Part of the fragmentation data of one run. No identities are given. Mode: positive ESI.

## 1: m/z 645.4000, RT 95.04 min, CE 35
strong (>30%): 627.4238 609.4765 433.2310 415.3403 341.2924
medium (5-30%): 591.3989 571.3262 501.4012 397.3455 395.2360 377.2623 359.2808 339.2661 323.2234 317.2984 307.2060 305.2458 273.2972 269.2416 267.1646 249.2971 213.0863

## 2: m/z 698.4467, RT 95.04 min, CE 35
strong (>30%): 647.3814 503.5016
medium (5-30%): 682.5163 665.0547 645.8823 628.4890 502.5863 501.5291 491.4788 485.4017 469.2449 411.2763 410.3507 407.2881 369.2819 358.2309 297.1208 269.1218 255.1526
weak (<5%): 552.3797 371.2366 292.0025

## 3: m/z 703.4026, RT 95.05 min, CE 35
strong (>30%): 491.3197
medium (5-30%): 453.2967

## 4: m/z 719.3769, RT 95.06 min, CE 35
strong (>30%): 700.3975 507.2352 469.2833
medium (5-30%): 701.2295 689.5956 665.0290 659.3262 658.3037 619.4251 617.8630 615.0071 571.6149 558.3570 549.1871 487.2639 472.4099 373.2690 339.9355
weak (<5%): 701.9280 567.5842 557.1876 493.2581

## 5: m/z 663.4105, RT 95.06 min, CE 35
strong (>30%): 647.3902
medium (5-30%): 629.4993 628.5127 611.5775 605.3754 587.6785 577.6074 573.5800 565.4498 527.5731 507.5029 506.4814 503.7324 502.9367 501.3281 432.4245 341.2276 312.3640 309.2249 287.3556 267.2240 253.0772

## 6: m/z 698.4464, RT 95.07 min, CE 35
strong (>30%): 647.3655 503.4980 502.6041 501.3301
medium (5-30%): 682.6418 665.2599 628.3326 599.4321 595.1962 485.0083 469.2421 405.4878 349.3753 302.2277 269.9612 269.1763 242.0672
weak (<5%): 642.4769 556.5079 521.5010 348.7106 287.2450

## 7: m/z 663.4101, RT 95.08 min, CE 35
strong (>30%): 646.4277 645.6558 628.5727 502.4470
medium (5-30%): 627.8455 616.5028 610.5004 608.1425 530.4271 519.9397 501.3527 500.6536 467.0850 414.3447 413.3034 412.3409 337.2246 324.2923 307.2006 306.3710 270.2699 267.1981

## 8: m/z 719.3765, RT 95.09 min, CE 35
strong (>30%): 507.1628
medium (5-30%): 701.4140 700.3332 687.3056 683.2059 673.1702 589.5021 586.9517 572.7285 562.3601 557.1165 543.3328 527.8360 521.6809 493.2779 487.4072 469.1238 449.8831 441.5160 369.4451 311.2994 297.2786

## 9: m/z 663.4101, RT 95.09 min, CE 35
strong (>30%): 647.2731
medium (5-30%): 648.3416 629.4035 610.9136 609.1824 607.4706 605.3830 563.4155 533.2421 520.2794 519.3502 503.4074 502.5726 501.4521 467.8677 451.2919 432.8882 415.2219 311.3273 269.2130 267.2242 255.1319

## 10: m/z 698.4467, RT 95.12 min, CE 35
strong (>30%): 665.1054 647.4709 503.4745 502.4518
medium (5-30%): 683.2775 682.2274 641.5816 626.5200 611.3436 501.4192 487.2629 485.4719 469.3432 467.4228 395.4128 307.2794 271.0719
weak (<5%): 650.7825 642.5579 629.3908 415.6639 326.6555

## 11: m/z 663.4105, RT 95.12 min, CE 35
strong (>30%): 646.4529 628.4014 502.5107
medium (5-30%): 645.5734 627.7128 610.5432 604.2630 603.4212 586.3354 530.5685 520.3221 519.4327 501.4824 500.4679 467.3159 411.1504 337.3981 286.0876 269.0240 267.2110 233.2350 213.2735

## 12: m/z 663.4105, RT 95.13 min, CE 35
strong (>30%): 647.5986
medium (5-30%): 646.7354 629.5728 611.4127 607.4518 606.4158 593.1429 591.3893 577.5005 531.5018 521.3717 503.5292 502.5859 501.3916 485.4376 475.2594 453.4148 311.2889 309.6802 287.2450 267.2636 207.1008

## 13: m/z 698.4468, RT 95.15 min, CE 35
strong (>30%): 645.3370 501.3342
medium (5-30%): 663.1232 483.4131
weak (<5%): 627.4986 519.3343 409.3399 307.2957

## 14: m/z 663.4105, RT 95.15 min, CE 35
strong (>30%): 646.4471 628.3167 502.3836
medium (5-30%): 645.5349 610.4319 592.4493 572.4937 530.4294 529.5417 520.3387 519.4357 518.4557 501.4707 467.2332 445.3891 433.3996 414.3464 309.3035 308.2576 269.2672 268.1811 267.1412

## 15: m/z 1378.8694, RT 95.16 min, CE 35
strong (>30%): 1245.8933 1175.0380
medium (5-30%): 579.3411 480.2993

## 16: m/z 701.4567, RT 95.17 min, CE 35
strong (>30%): 683.7773 683.0110 655.6882 648.4341 641.3090 587.2595 504.4020 502.3843 488.3177 487.0076 470.3484 469.5452 451.2944 311.1857 212.9289
medium (5-30%): 643.8442 581.6219 571.2078 501.3975 484.2938 333.4081 325.0367

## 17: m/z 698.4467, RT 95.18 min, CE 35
strong (>30%): 645.3271 501.4189
medium (5-30%): 663.3737 483.4720
weak (<5%): 662.5076 627.3508 519.4501 409.4550 307.3603

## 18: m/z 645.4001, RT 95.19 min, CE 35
strong (>30%): 628.4472 610.4905 434.2922
medium (5-30%): 627.4518 609.5223 592.4317 502.3921 433.1694 416.2881 415.3015 396.2899 395.2580 378.4191 360.2184 359.2889 342.2181 341.2571 339.2664 324.2899 307.2571 270.2159 269.3014

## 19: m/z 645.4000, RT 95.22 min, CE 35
strong (>30%): 628.4815 610.5193 433.1766
medium (5-30%): 627.3762 609.4121 592.4169 572.4399 554.3244 502.4295 501.4852 434.3746 416.3980 415.2617 396.3167 395.3467 360.3773 359.3550 342.3276 341.2001 323.3142 270.1762 269.2270

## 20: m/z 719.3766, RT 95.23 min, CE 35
strong (>30%): 507.2764
medium (5-30%): 701.6383 631.5073 617.2723 508.3069 470.1423 469.2014 449.2983
weak (<5%): 671.4739 660.2657 624.3769 585.4625 575.6605 571.8618 453.2368 435.3528 433.4506 425.5114 402.1063 401.4664 320.3721 219.2179

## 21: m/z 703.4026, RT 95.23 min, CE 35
strong (>30%): 491.3009
medium (5-30%): 492.3449 454.2953 453.3242
weak (<5%): 686.3970

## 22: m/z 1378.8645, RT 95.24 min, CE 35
strong (>30%): 1028.2101 457.0735

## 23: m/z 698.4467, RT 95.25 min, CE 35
strong (>30%): 645.3478 501.3802
medium (5-30%): 663.2888 662.6624 646.3777 627.2820 502.3835 483.4430
weak (<5%): 680.8098 680.0792 307.1642

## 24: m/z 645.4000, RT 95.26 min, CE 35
strong (>30%): 628.5194 610.3761
medium (5-30%): 627.5688 609.3168 572.4368 501.4726 434.2581 433.3263 416.2433 415.3624 396.3282 395.2557 360.2938 359.2256 342.2009 341.2910 339.2303 324.2672 323.2397 273.1348 270.2664 269.2206

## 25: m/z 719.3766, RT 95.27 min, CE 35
strong (>30%): 507.2103
medium (5-30%): 661.6962 659.3588 508.2891 469.2921
weak (<5%): 701.7994 688.5489 683.4366 645.4643 632.2692 589.7192 547.4479 542.5425 540.3846 491.3652 489.4875 470.2393 423.4656 400.4113 395.4632 390.3339 283.9792

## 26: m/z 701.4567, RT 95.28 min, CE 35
strong (>30%): 683.4724 665.5231 648.2275 643.7693 641.4656 625.4941 571.0930 544.0798 504.6680 503.2998 502.3062 488.9267 484.3457 470.2316 467.2411 453.3228 434.5207 407.4257 361.3317 253.0969
medium (5-30%): 682.5731 615.3683

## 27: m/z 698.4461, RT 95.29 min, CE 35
strong (>30%): 663.3484 645.3696 501.4144
medium (5-30%): 662.4770 646.3181 627.4189 502.4112 483.4547
weak (<5%): 680.5262 664.4783 409.3666 307.3246

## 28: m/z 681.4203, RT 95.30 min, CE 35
strong (>30%): 549.0394 301.0707
medium (5-30%): 663.5917 607.4828 595.1569 286.2044 277.0919
weak (<5%): 662.6616 645.6387 621.3304 547.4796 479.0100 463.3406 452.3923 435.2921 427.6735 407.4118 393.3485 350.3790 343.0793 309.2895 271.2101

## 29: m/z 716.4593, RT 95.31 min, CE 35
strong (>30%): 699.7253 698.3843 667.1463 614.1617 601.1326 569.1874 561.3054 527.6014 505.6752 501.6046 491.5390 474.3984 448.1969 425.4089 406.6748 379.4070
medium (5-30%): 688.2171 672.0684 665.6289 583.4861 500.2711 488.2107

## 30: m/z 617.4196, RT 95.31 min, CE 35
strong (>30%): 599.4362
medium (5-30%): 600.2495 581.5167 559.4256 557.6157 555.6848 535.9471 504.8215 441.1434 431.3427 427.5029 413.2519 397.2603 391.1769 355.2272 331.2560 236.9729 235.0935 233.0255 225.0771 221.1929 209.0921

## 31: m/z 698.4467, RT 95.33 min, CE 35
strong (>30%): 663.3680 645.3184 501.3538
medium (5-30%): 664.5037 662.6854 646.4406 627.3812 502.4737 483.4549
weak (<5%): 609.4727 307.3411 269.2239

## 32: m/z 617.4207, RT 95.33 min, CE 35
strong (>30%): 599.4764
medium (5-30%): 581.6295 559.3503 541.4385 529.3041 523.2131 515.3439 511.3073 504.7134 481.3353 431.3434 397.2955 395.4029 387.3471 377.2604 355.1891 349.3132 311.1783 285.0046 221.1352 209.0465 181.1549

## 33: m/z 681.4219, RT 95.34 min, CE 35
strong (>30%): 549.1285 301.1371
medium (5-30%): 663.2811 607.6858 595.2834 519.5430 491.4852 395.2148
weak (<5%): 664.3104 662.4725 651.7211 637.4866 635.7290 625.4611 577.1928 563.5864 543.4086 518.1721 487.0966 463.1605 369.2676 286.0162

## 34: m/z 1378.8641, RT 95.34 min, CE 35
strong (>30%): 1097.8243

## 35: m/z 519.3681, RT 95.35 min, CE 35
strong (>30%): 501.3670 296.3689
medium (5-30%): 483.3569 475.4723 445.3577 432.9070 431.3432 409.3185 391.4169 389.0793 307.2665 270.8303 269.2844 266.2499
weak (<5%): 498.0491 461.3221 323.3973 301.0208 293.2424 287.3197 267.1052 187.0800

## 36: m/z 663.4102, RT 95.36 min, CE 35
strong (>30%): 645.3301 627.3547 501.3625
medium (5-30%): 609.3645 607.2162 591.4196 529.4184 519.5026 499.4655 433.1954 415.4316 413.2869 411.3072 341.2545 339.1876 309.2925 307.2462 287.2214 269.3346 267.0484 233.0941 215.1359

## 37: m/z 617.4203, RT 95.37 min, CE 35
strong (>30%): 599.5463
medium (5-30%): 581.5587 559.5163 529.4263 445.4711 431.3062 421.2628 371.1506 311.3389 233.1516 225.1369
weak (<5%): 602.5406 575.2775 573.3703 563.7027 557.1981 543.2579 429.5279 401.9872 287.1976 245.1363 221.2107

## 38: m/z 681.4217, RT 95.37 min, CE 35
strong (>30%): 549.1494 301.1219
medium (5-30%): 663.3714 595.3372 463.2095 435.2277 286.0493
weak (<5%): 635.5667 631.2487 625.2032 623.2809 621.2514 521.6932 517.5429 502.2710 497.3524 493.2091 433.1076 425.2203 381.0187 343.1137 247.0242

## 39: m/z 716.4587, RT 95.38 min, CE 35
strong (>30%): 699.3223 686.3845 654.5370 649.5677 626.6755 618.4064 612.5051 602.8146 518.6158 514.4697 503.1240 492.5934 491.4639 484.2719 467.1525 221.2059
medium (5-30%): 698.3666 490.5881 393.3248 373.1063 292.2214 266.9489

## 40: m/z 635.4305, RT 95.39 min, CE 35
strong (>30%): 618.1989
medium (5-30%): 617.2766 577.3665 575.3250 573.1875 561.2723 535.3951 529.6707 517.1817 505.5423 433.1037 427.0836 423.4228 419.3917 407.3013 359.1027 299.0261 265.0599
weak (<5%): 599.0980 557.2818 477.5056 220.8495

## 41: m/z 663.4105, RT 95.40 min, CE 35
strong (>30%): 645.3820 627.5113 501.3501
medium (5-30%): 609.4822 607.3408 603.5986 591.4178 543.3348 529.4559 519.3718 433.3450 413.2010 411.2689 409.4122 359.2587 341.2181 339.2072 323.2720 307.2859 269.2147 267.2049
weak (<5%): 395.3299

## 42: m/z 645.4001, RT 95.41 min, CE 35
strong (>30%): 627.3277 609.3600 433.2424
medium (5-30%): 591.3375 571.4733 553.3880 535.3727 501.4647 415.2567 397.2131 395.3425 359.3500 341.2776 339.2865 323.3102 307.3450 305.2645 287.2287 273.2059 269.2751 267.2115 195.0489

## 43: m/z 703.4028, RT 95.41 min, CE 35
strong (>30%): 491.3123
medium (5-30%): 453.2778

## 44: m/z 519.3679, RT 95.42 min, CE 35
strong (>30%): 501.4015 268.3273
medium (5-30%): 483.2963 461.3287 431.4138 409.4889 271.1676 270.2631 269.2664
weak (<5%): 489.5587 475.4171 457.5535 447.3906 445.3787 427.7160 389.2322 349.1864 331.2769 305.0952 301.3709 281.1114 199.0146

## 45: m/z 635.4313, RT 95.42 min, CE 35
strong (>30%): 618.2972 617.4981 575.5427
medium (5-30%): 599.3292 591.0992 577.2952 573.5204 547.5118 543.1669 523.4600 505.2943 491.3116 473.4631 463.3795 461.1647 459.3087 447.1481 445.3165 423.7585 353.9802 309.2874 271.1511

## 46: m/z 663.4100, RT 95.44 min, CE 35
strong (>30%): 645.4036 501.3920
medium (5-30%): 644.7349 627.4521 609.4033 607.4462 529.4268 519.4172 499.4396 475.4802 451.4744 433.2518 415.3036 395.1315 349.3129 323.2335 309.3362 307.2293 287.2792 269.2070 267.1706
weak (<5%): 585.3783

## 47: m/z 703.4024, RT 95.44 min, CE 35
strong (>30%): 491.3018
medium (5-30%): 453.3065

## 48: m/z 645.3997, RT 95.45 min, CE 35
strong (>30%): 627.4530 609.3265 433.2159 341.2694
medium (5-30%): 626.8456 591.2993 571.2055 553.3284 501.4437 415.3035 397.1465 395.3103 359.2389 339.2490 323.1792 313.3115 307.2609 305.2474 273.2291 269.2875 267.0958 255.2594

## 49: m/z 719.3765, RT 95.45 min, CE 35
strong (>30%): 700.4360 507.2631 469.2980
medium (5-30%): 701.4149 675.6691 665.3034 661.3170 659.5020 658.2667 632.8128 617.4603 615.6601 589.3212 575.4430 526.2335 521.7735 489.4699 447.2822 421.3588 399.2043 391.2198 269.1624

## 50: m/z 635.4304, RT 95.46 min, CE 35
strong (>30%): 618.2544 617.2814 575.3783
medium (5-30%): 618.8786 599.8096 591.6447 577.3998 547.5236 518.7316 515.5745 505.3162 481.4429 475.1556 465.4581 435.4113 412.1631 411.3688 387.6763 314.9448 308.8169 247.0548 235.0512

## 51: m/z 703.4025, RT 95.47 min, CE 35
strong (>30%): 491.2762
medium (5-30%): 453.2354

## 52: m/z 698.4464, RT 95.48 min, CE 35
strong (>30%): 682.7106 647.4348 503.1808 501.3011
medium (5-30%): 683.5729 656.4943 640.7619 615.4532 611.1740 597.4587 551.3800 542.6013 524.3618 495.2312 485.4695 468.9312 459.3737 412.4107 383.2853 309.0699 307.3588 280.2543

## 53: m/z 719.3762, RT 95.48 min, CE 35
strong (>30%): 700.3290 507.3593 469.2009
medium (5-30%): 701.2988 689.2523 684.1310 671.4974 665.3180 661.5272 660.4991 659.3160 589.1567 569.6333 535.2781 523.3938 521.4285 506.7231 505.4757 491.1536 453.8673 315.1576 241.2358

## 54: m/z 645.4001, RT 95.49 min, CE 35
strong (>30%): 627.3366 609.4252 433.3502 341.2213 269.0999
medium (5-30%): 591.3958 571.4407 553.3593 501.4684 415.2641 397.2990 395.3072 377.3900 359.2740 339.2696 323.3029 321.2437 307.2408 297.1740 285.2459 255.2788 195.0274

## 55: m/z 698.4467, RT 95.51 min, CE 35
strong (>30%): 682.6634 657.5540 640.8615 640.0815 637.4351 626.3897 596.6019 555.4592 554.5226 531.4680 516.3326 503.5084 501.2265 490.0472 488.4565 484.4969 471.6795 411.3726 377.2877 334.3128 280.1213 272.9827

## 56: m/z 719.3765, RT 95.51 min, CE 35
strong (>30%): 700.3526 507.2466 469.2339
medium (5-30%): 701.5147 683.1348 675.3231 665.2430 658.9167 657.7841 631.3833 575.3456 548.2726 544.5715 521.3834 493.5046 489.4478 455.1835 437.2382 335.2000 309.2956 305.7200 265.0131

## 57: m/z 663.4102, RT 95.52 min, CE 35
strong (>30%): 646.5139 645.8241
medium (5-30%): 628.8442 628.1725 610.4942 608.4714 605.5925 601.6645 552.4022 548.3153 545.1204 520.2172 502.6946 501.9832 452.3007 443.7357 409.4859 340.0427 309.3323 307.3369 268.1094 267.2269

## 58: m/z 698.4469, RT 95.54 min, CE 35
strong (>30%): 645.3583 501.3690
medium (5-30%): 663.1664 483.4362
weak (<5%): 627.2719 519.3720 409.4267 307.1780

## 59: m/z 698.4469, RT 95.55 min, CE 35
strong (>30%): 683.1339 682.2786 647.3797 503.4584 502.3308 501.3504
medium (5-30%): 654.3900 611.4423 610.4541 608.4224 602.5306 565.7935 528.4795 521.5264 514.7422 469.3514 463.4163 447.3405 399.3217 328.3770 313.2039 309.2567

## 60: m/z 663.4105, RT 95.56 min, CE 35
strong (>30%): 646.4457 608.1947 502.3112
medium (5-30%): 645.5205 628.5076 627.7726 619.3851 610.4030 604.5245 598.1776 568.4543 534.4316 520.5265 504.2997 500.9677 486.4733 478.2509 460.5118 413.3021 326.8852 311.1619 309.2110

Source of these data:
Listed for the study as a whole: Petroselinum crispum, blank sample
Mass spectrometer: LTQ-FT (Thermo Fisher Scientific)
This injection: cultivar: Paramount; organism: Petroselinum crispum; treatment: greenhouse grown; tissue: shoot
Project: LC-MS analysis of parsley
